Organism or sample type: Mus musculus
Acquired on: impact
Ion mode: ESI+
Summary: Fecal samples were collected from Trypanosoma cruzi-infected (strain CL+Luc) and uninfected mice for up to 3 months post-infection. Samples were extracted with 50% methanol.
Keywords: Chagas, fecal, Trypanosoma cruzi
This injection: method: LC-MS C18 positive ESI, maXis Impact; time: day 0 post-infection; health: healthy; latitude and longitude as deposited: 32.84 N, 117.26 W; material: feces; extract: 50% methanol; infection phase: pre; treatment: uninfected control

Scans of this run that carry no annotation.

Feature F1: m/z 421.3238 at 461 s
	145.1066/9
	147.1214/10
	159.1207/8
	161.1359/7
	165.0949/100
	166.0972/10
	175.1498/7
	177.0951/9
	201.1684/12
	205.1264/18

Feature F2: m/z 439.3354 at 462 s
	109.1052/17
	119.0893/16
	121.1059/19
	123.0487/16
	133.1058/17
	135.1207/24
	147.1207/26
	165.0948/100
	203.1831/18
	205.1259/18

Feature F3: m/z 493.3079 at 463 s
	106.0698/100
	147.1235/81
	161.1342/82
	184.0719/74
	491.3285/73

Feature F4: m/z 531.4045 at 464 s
	87.0474/57
	117.0957/59
	133.1099/51
	157.1261/63
	175.1328/66
	529.3325/100

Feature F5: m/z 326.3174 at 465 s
	81.0739/14
	83.0896/19
	93.0745/23
	95.0910/17
	107.0886/21
	109.1054/16
	121.1051/30
	135.1217/29
	308.2969/100
	309.2815/59

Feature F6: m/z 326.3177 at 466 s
	81.0755/22
	83.0901/29
	93.0752/25
	95.0902/42
	97.1051/22
	107.0900/20
	121.1052/32
	135.1208/29
	308.2985/100
	309.2820/66

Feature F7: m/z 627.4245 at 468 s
	87.0487/75
	103.0439/63
	108.0904/95
	117.0953/100
	157.1261/76
	175.1360/93
	233.1770/36
	598.3976/65
	598.8988/39
	624.0348/53

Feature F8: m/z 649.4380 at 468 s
	87.0491/31
	99.0838/33
	117.0947/87
	157.1268/32
	165.0940/31
	175.1365/76
	471.3816/100
	620.4092/33
	647.3410/42
	647.4114/46

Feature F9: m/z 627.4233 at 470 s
	87.0480/25
	103.0446/28
	117.0955/100
	157.1263/33
	175.1368/61
	233.1782/44
	361.1892/28
	477.2645/30
	598.4044/49
	624.0355/71

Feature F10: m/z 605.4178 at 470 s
	87.0501/4
	108.0912/5
	117.0963/6
	157.1255/6
	165.0954/100
	166.0979/10
	175.1382/8
	431.3870/9
	576.3860/5
	603.4233/5

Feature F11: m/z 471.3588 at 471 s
	119.0917/5
	151.0798/11
	165.0937/9
	321.2798/100
	322.2835/17
	455.3286/4

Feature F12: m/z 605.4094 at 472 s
	103.0403/9
	108.0905/17
	117.0948/12
	165.0945/100
	166.0949/8
	175.1382/11
	405.2557/9
	431.3966/8
	576.8829/9
	603.3877/11
